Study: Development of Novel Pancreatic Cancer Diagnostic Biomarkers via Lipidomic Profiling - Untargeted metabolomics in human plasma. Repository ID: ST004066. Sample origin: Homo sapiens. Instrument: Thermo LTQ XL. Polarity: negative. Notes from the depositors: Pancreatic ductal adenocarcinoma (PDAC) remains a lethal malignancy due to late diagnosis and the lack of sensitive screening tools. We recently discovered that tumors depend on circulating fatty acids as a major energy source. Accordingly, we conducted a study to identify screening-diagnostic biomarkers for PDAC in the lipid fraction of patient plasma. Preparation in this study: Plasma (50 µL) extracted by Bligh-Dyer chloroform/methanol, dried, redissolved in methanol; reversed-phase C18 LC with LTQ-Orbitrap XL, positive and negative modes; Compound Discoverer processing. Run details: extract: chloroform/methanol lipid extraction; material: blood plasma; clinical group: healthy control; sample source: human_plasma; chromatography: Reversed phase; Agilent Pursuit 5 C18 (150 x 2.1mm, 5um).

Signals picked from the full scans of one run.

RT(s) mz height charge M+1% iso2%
162 168.989 2.2e5 - - -
162 104.954 1.9e5 - - -
162 265.147 1.9e5 - - -
162 170.944 1.9e5 - - -
162 306.918 1.2e5 - - -
162 228.902 1.1e5 - - -
162 242.942 1.0e5 - - -
162 162.982 9.9e4 - - -
162 154.974 9.3e4 - - -
166 233.154 6.1e4 - - -
172 296.889 4.6e4 - - -
172 240.928 5.2e4 - - -
179 239.066 6.5e4 - - -
179 311.167 8.4e4 - - -
182 112.985 1.3e6 - - -
189 391.295 4.4e6 1 26 3
189 427.271 7.6e5 1 25 31
189 459.282 3.0e5 1 24 -
189 449.253 1.9e5 - - -
195 293.178 2.4e5 - - -
195 325.183 1.1e5 - - -
195 170.944 7.8e4 - - -
195 242.943 6.0e4 - - -
195 154.974 4.7e4 - - -
197 250.144 6.9e5 1 15 -
200 343.226 5.5e4 - - -
200 240.928 4.0e4 - - -
203 306.917 7.6e4 - - -
204 315.139 6.0e4 - - -
204 277.165 6.0e4 - - -
204 323.170 2.3e5 - - -
204 313.141 1.6e5 - - -
205 248.959 2.6e5 - - -
205 316.946 1.2e5 - - -
205 339.198 1.0e5 - - -
205 297.242 5.3e4 - - -
205 384.933 4.4e4 - - -
209 228.902 2.5e4 - - -
210 162.982 3.2e4 - - -
210 485.280 5.0e4 - - -
215 512.297 1.9e5 1 23 -
216 586.312 1.5e5 1 31 -
217 498.260 6.4e4 - - -
217 562.312 4.2e4 - - -
218 384.934 3.3e4 - - -
219 319.226 5.7e4 - - -
220 321.209 5.8e4 - - -
223 473.281 2.8e5 1 32 -
223 378.240 5.0e4 - - -
224 538.312 2.7e5 1 26 -
226 341.210 3.7e4 - - -
227 157.011 4.4e4 - - -
228 249.148 1.0e5 - - -
230 612.328 2.6e5 1 33 -
231 524.275 3.6e5 1 30 -
231 588.327 2.5e5 1 32 -
231 526.312 8.5e4 - - -
233 500.275 1.7e5 1 24 -
233 218.971 3.0e4 - - -
233 564.328 1.4e6 1 30 6
233 554.299 8.6e4 - - -
234 632.315 6.4e4 - - -
235 476.276 3.3e5 1 24 -
237 346.175 5.4e4 - - -
239 614.343 4.4e4 - - -
239 379.232 1.1e5 - - -
240 157.011 4.4e4 - - -
240 162.982 2.5e4 - - -
241 248.959 1.2e5 - - -
241 316.946 5.2e4 - - -
241 102.957 4.5e4 - - -
241 174.955 2.6e4 - - -
243 590.343 8.7e4 - - -
243 608.315 8.6e4 - - -
244 271.227 3.3e4 - - -
246 540.328 4.2e6 1 27 5
246 530.299 1.4e5 1 28 29
246 480.307 6.9e4 - - -
246 452.276 2.8e5 1 22 -
246 154.974 7.4e4 - - -
246 128.975 4.2e4 - - -
248 218.971 4.6e4 - - -
249 339.231 4.6e5 1 25 -
251 566.343 1.1e6 1 30 5
251 297.242 5.5e4 - - -
252 478.292 1.2e5 1 26 -
252 556.315 6.1e4 - - -
253 634.330 6.5e4 - - -
253 301.216 1.1e5 - - -
255 271.227 3.4e5 1 17 -
255 339.214 8.4e4 - - -
255 451.323 2.6e4 - - -
257 524.333 1.1e5 - - -
257 436.281 9.6e4 - - -
257 465.339 9.0e4 1 27 -
260 157.011 4.9e4 - - -
260 495.313 4.7e4 - - -
260 554.344 1.1e5 1 29 -
262 174.955 2.8e4 - - -
262 248.959 2.4e5 - - -
262 316.946 1.2e5 - - -
262 238.931 5.0e4 - - -
262 384.933 4.9e4 - - -
262 306.918 3.4e4 - - -
262 170.944 2.6e4 - - -
264 526.349 8.1e4 - - -
266 327.232 7.6e5 1 24 -
266 395.218 1.5e5 - - -
266 479.354 1.1e5 - - -
266 745.607 1.0e5 1 51 -
266 102.957 9.3e4 - - -
266 735.577 8.4e4 - - -
266 669.575 9.9e4 - - -
266 509.328 5.8e4 - - -
270 180.972 1.9e5 - - -
270 303.232 1.2e5 - - -
270 659.547 8.0e4 - - -
271 465.302 1.1e6 1 30 -
271 112.985 9.0e5 - - -
271 349.261 2.3e5 - - -
271 493.370 1.3e5 - - -
271 359.290 1.6e5 - - -
271 396.216 1.3e5 - - -
272 299.258 1.1e5 - - -
273 279.231 4.2e5 - - -
273 363.208 2.5e5 - - -
273 389.207 1.4e5 - - -
273 568.359 9.0e5 1 29 6
273 480.307 3.8e5 1 24 -
274 453.205 9.8e4 - - -
274 329.247 8.8e4 - - -
274 558.331 5.8e4 - - -
275 744.419 3.9e4 - - -
276 218.971 3.0e4 - - -
276 636.346 6.9e4 - - -
278 479.317 5.2e4 - - -
281 313.237 2.9e4 - - -
281 157.011 6.0e4 - - -
281 507.385 4.0e4 - - -
282 238.931 4.5e4 - - -
283 306.918 3.1e4 - - -
285 299.258 1.3e5 - - -
285 464.312 1.7e5 - - -
285 580.337 7.6e4 - - -
285 574.420 7.2e4 - - -
285 327.289 5.3e4 - - -
286 297.242 6.9e4 - - -
287 248.959 5.8e5 - - -
287 180.972 4.3e5 - - -
287 316.946 3.1e5 - - -
287 493.333 1.6e5 1 33 -
287 384.933 1.3e5 - - -
287 441.393 1.1e5 - - -
287 365.207 1.1e5 - - -
287 521.401 7.1e4 - - -
287 293.174 4.3e4 - - -
287 112.985 1.6e6 - - -
287 255.232 1.2e5 - - -
287 339.208 5.7e4 - - -
287 507.349 5.2e4 - - -
290 391.223 7.9e4 - - -
292 281.247 3.2e5 1 20 -
292 327.253 5.3e4 - - -
292 365.223 5.2e4 - - -
294 397.367 6.7e4 - - -
294 334.250 1.1e5 - - -
294 393.276 1.0e5 - - -
294 344.279 6.9e4 - - -
294 336.247 3.4e4 - - -
294 395.274 3.1e4 - - -
296 102.957 8.8e4 - - -
296 238.930 5.5e4 - - -
301 377.292 2.2e5 1 21 32
301 387.321 1.5e5 - - -
301 299.233 5.7e4 - - -
301 346.175 1.6e6 1 17 -
301 564.341 8.9e5 1 35 7
303 857.513 7.0e4 1 54 -
305 833.514 7.2e4 1 49 -
307 409.309 4.6e4 - - -
307 883.529 2.1e4 - - -
307 577.371 7.2e4 1 34 -
309 306.918 2.1e4 - - -
311 157.011 5.4e4 - - -
311 658.476 4.4e4 - - -
313 430.352 3.3e4 - - -
313 818.552 2.0e4 - - -
313 172.966 1.6e4 - - -
314 154.974 2.7e4 - - -
314 218.971 2.0e4 - - -
314 115.170 1.5e4 - - -
315 491.338 7.4e4 1 35 -
315 866.549 2.2e4 - - -
319 283.263 1.8e5 1 17 -
319 591.387 1.0e5 1 36 -
320 329.268 3.9e4 - - -
321 393.238 9.9e4 - - -
321 370.277 4.3e4 - - -
322 367.239 2.2e5 1 21 -
323 353.304 2.1e5 - - -
